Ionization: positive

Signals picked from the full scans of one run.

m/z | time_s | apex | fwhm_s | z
837.770 | 108 | 1.3e6 | 9 | -
840.617 | 108 | 7.4e5 | 9 | -
814.273 | 108 | 3.3e5 | 4 | -
816.651 | 109 | 1.9e6 | 9 | -
835.756 | 109 | 1.0e6 | 9 | -
803.599 | 109 | 5.4e5 | 8 | -
830.681 | 109 | 5.3e5 | 9 | -
830.567 | 109 | 4.5e5 | 9 | -
829.591 | 109 | 4.4e5 | 9 | -
804.550 | 110 | 1.3e6 | 9 | -
837.595 | 110 | 1.2e6 | 9 | -
837.689 | 110 | 1.2e6 | 9 | -
834.598 | 110 | 1.1e6 | 9 | -
844.594 | 110 | 5.2e5 | 9 | -
849.605 | 110 | 2.9e5 | 7 | -
836.768 | 111 | 2.6e6 | 9 | -
817.664 | 111 | 1.6e6 | 9 | -
837.640 | 111 | 1.6e6 | 9 | -
811.717 | 111 | 6.9e5 | 9 | 1
802.593 | 111 | 5.7e5 | 9 | -
839.786 | 111 | 4.0e5 | 9 | -
807.685 | 111 | 3.8e5 | 9 | -
840.567 | 111 | 3.4e5 | 3 | -
848.690 | 111 | 4.0e6 | 9 | -
841.715 | 111 | 2.9e6 | 9 | -
810.655 | 111 | 1.3e6 | 9 | -
831.689 | 111 | 1.2e6 | 9 | -
833.574 | 111 | 6.7e5 | 9 | -
807.726 | 111 | 4.1e5 | 9 | -
862.788 | 113 | 8.1e6 | 11 | -
857.698 | 113 | 3.4e6 | 11 | -
876.624 | 113 | 1.3e6 | 11 | -
895.710 | 114 | 2.4e7 | 11 | -
858.755 | 114 | 1.0e7 | 11 | 1
860.775 | 114 | 8.3e6 | 11 | 1
884.682 | 114 | 2.0e6 | 11 | -
850.783 | 115 | 6.9e7 | 11 | -
891.685 | 115 | 2.3e7 | 11 | -
889.768 | 115 | 5.5e6 | 11 | -
884.773 | 115 | 5.3e6 | 11 | -
887.746 | 115 | 5.2e6 | 11 | -
853.796 | 115 | 3.8e6 | 11 | -
862.743 | 115 | 2.2e6 | 11 | -
885.655 | 115 | 1.7e6 | 11 | -
854.679 | 115 | 1.6e6 | 10 | -
897.776 | 116 | 6.1e6 | 11 | -
890.819 | 116 | 3.0e6 | 11 | 1
880.825 | 116 | 2.3e6 | 11 | -
880.650 | 116 | 3.1e6 | 11 | -
897.673 | 116 | 1.1e6 | 4 | -
868.738 | 117 | 7.2e7 | 11 | 1
868.686 | 117 | 2.5e7 | 11 | -
865.666 | 117 | 2.3e7 | 11 | -
887.673 | 117 | 1.2e7 | 11 | 1
860.729 | 117 | 4.0e6 | 11 | 1
865.803 | 117 | 3.1e6 | 11 | 1
872.768 | 118 | 1.4e8 | 11 | 1
874.782 | 118 | 7.8e7 | 11 | -
870.700 | 118 | 1.4e7 | 11 | -
866.723 | 118 | 9.2e6 | 11 | -
882.664 | 118 | 4.7e6 | 11 | -
859.639 | 118 | 2.2e6 | 11 | -
887.466 | 118 | 2.1e6 | 11 | 3
853.672 | 118 | 1.7e6 | 11 | -
854.635 | 118 | 1.2e6 | 9 | -
855.739 | 118 | 4.7e7 | 11 | 1
871.757 | 118 | 3.3e7 | 11 | -
883.764 | 118 | 9.3e6 | 11 | -
863.791 | 118 | 4.6e6 | 11 | -
862.649 | 118 | 2.7e6 | 11 | -
856.699 | 118 | 1.9e6 | 11 | -
875.708 | 119 | 3.6e7 | 11 | 1
898.731 | 119 | 5.9e6 | 11 | -
875.313 | 119 | 1.9e6 | 11 | -
852.660 | 119 | 1.3e6 | 7 | -
896.291 | 119 | 1.0e6 | 9 | -
893.696 | 120 | 4.6e7 | 11 | 1
850.701 | 120 | 2.5e7 | 11 | -
871.712 | 120 | 2.3e7 | 11 | 1
885.733 | 120 | 7.0e6 | 11 | -
877.633 | 120 | 3.9e6 | 11 | -
892.742 | 120 | 2.5e6 | 10 | -
866.585 | 120 | 1.6e6 | 11 | -
880.695 | 120 | 1.4e6 | 11 | -
870.752 | 121 | 6.7e7 | 11 | -
876.799 | 121 | 6.4e7 | 11 | 1
867.680 | 121 | 4.7e7 | 11 | -
851.788 | 121 | 4.2e7 | 11 | 1
879.739 | 121 | 3.9e7 | 11 | 1
854.729 | 121 | 3.5e7 | 11 | -
869.695 | 121 | 2.7e7 | 11 | -
890.669 | 121 | 1.6e7 | 11 | -
892.684 | 121 | 1.4e7 | 11 | -
866.674 | 121 | 1.3e7 | 11 | -
896.716 | 121 | 1.0e7 | 11 | -
857.749 | 121 | 1.0e7 | 11 | -
882.713 | 121 | 3.8e6 | 11 | 1
886.787 | 121 | 3.6e6 | 11 | -
899.707 | 121 | 1.7e6 | 8 | -
874.699 | 121 | 1.9e7 | 11 | -
898.784 | 121 | 1.3e7 | 11 | 1
863.671 | 121 | 7.2e6 | 11 | 1
864.801 | 121 | 5.4e6 | 11 | -
879.643 | 121 | 5.3e6 | 11 | -
889.812 | 121 | 1.3e6 | 9 | -
859.717 | 121 | 1.3e6 | 11 | -
852.713 | 122 | 3.8e7 | 11 | -
878.728 | 122 | 3.5e7 | 11 | -
879.815 | 122 | 6.8e6 | 11 | -
881.754 | 123 | 2.9e7 | 11 | -
861.595 | 123 | 1.6e6 | 11 | -
899.741 | 123 | 8.7e5 | 6 | -
907.768 | 125 | 6.0e6 | 8 | -
932.681 | 125 | 5.5e6 | 8 | -
945.656 | 125 | 3.0e6 | 8 | -
941.674 | 125 | 1.9e6 | 8 | 1
901.633 | 125 | 1.6e6 | 8 | -
907.848 | 125 | 8.3e5 | 8 | -
929.835 | 125 | 6.2e5 | 8 | -
927.642 | 126 | 3.7e6 | 8 | -
939.660 | 126 | 3.2e6 | 8 | 1
918.850 | 126 | 2.5e6 | 8 | -
914.817 | 126 | 2.0e6 | 8 | -
912.710 | 126 | 1.3e6 | 8 | -
927.819 | 126 | 1.1e6 | 8 | -
937.804 | 126 | 9.0e5 | 8 | -
935.878 | 126 | 7.9e5 | 8 | -
940.835 | 126 | 2.8e6 | 8 | -
935.635 | 126 | 2.4e6 | 8 | -
927.748 | 126 | 2.3e6 | 8 | -
911.646 | 126 | 2.3e6 | 8 | -
944.865 | 126 | 1.6e6 | 8 | -
917.833 | 126 | 1.2e6 | 8 | -
933.862 | 126 | 1.0e6 | 8 | -
925.629 | 126 | 8.3e5 | 8 | -
941.625 | 126 | 3.5e5 | 6 | 1
901.723 | 127 | 1.1e7 | 8 | 1
903.816 | 127 | 7.3e6 | 8 | -
925.684 | 127 | 6.4e6 | 8 | 1
912.759 | 127 | 4.8e6 | 8 | 1
947.672 | 127 | 4.0e6 | 8 | -
944.745 | 127 | 1.1e6 | 8 | -
920.854 | 127 | 6.5e5 | 8 | -
919.717 | 128 | 1.2e7 | 8 | 1
913.681 | 128 | 5.5e6 | 8 | -
910.745 | 128 | 4.6e6 | 8 | -
937.649 | 128 | 3.2e6 | 8 | 1
941.717 | 128 | 9.8e5 | 7 | -
943.849 | 128 | 9.7e5 | 8 | -
912.802 | 128 | 8.2e5 | 6 | -
939.819 | 128 | 7.4e5 | 8 | -
936.881 | 128 | 3.8e5 | 7 | -
908.678 | 128 | 1.1e7 | 8 | -
903.646 | 128 | 1.0e7 | 8 | -
904.746 | 128 | 9.7e6 | 8 | -
933.692 | 128 | 8.9e6 | 8 | 1
921.728 | 128 | 7.9e6 | 8 | 1
935.707 | 128 | 7.6e6 | 8 | 1
911.704 | 128 | 3.6e6 | 8 | -
928.752 | 128 | 3.1e6 | 8 | -
932.863 | 128 | 1.5e6 | 8 | -
928.827 | 128 | 1.1e6 | 8 | -
931.850 | 128 | 1.1e6 | 8 | -
915.691 | 129 | 1.1e7 | 8 | -
921.656 | 129 | 9.4e6 | 8 | 1
929.661 | 129 | 7.1e6 | 8 | 1
905.830 | 129 | 2.5e6 | 8 | 1
922.782 | 129 | 1.9e6 | 8 | -
932.781 | 129 | 1.2e6 | 8 | -
902.634 | 129 | 9.5e5 | 8 | -
906.762 | 130 | 5.4e6 | 8 | -
923.741 | 130 | 4.0e6 | 8 | 1
936.803 | 130 | 1.4e6 | 8 | -
931.678 | 131 | 1.0e7 | 8 | -
943.640 | 131 | 2.8e6 | 8 | 1
915.781 | 131 | 2.2e6 | 8 | 1
946.662 | 131 | 1.7e6 | 8 | -
943.735 | 131 | 1.5e6 | 8 | -
945.739 | 131 | 1.2e6 | 8 | -
938.721 | 131 | 1.1e6 | 8 | -
926.632 | 131 | 4.5e5 | 8 | -
908.856 | 131 | 4.2e5 | 6 | -
923.671 | 131 | 7.1e6 | 8 | -
918.709 | 131 | 4.9e6 | 8 | -
949.685 | 131 | 1.5e6 | 8 | -
958.738 | 136 | 3.4e5 | 6 | -
968.635 | 136 | 9.7e4 | 5 | -
986.715 | 137 | 1.2e5 | 7 | -
997.742 | 138 | 1.1e5 | 6 | -
992.638 | 138 | 9.0e4 | 5 | -
952.637 | 139 | 1.3e5 | 7 | -
984.839 | 141 | 8.6e4 | 4 | -
1000.767 | 143 | 6.1e4 | 9 | -
1004.667 | 143 | 3.8e4 | 9 | -
1049.717 | 143 | 2.4e4 | 9 | -
1048.229 | 144 | 2.6e4 | 9 | -
1003.205 | 144 | 1.7e4 | 5 | -
1046.887 | 145 | 1.0e5 | 9 | -
1001.773 | 145 | 9.5e4 | 8 | -
1029.850 | 145 | 4.8e4 | 4 | -
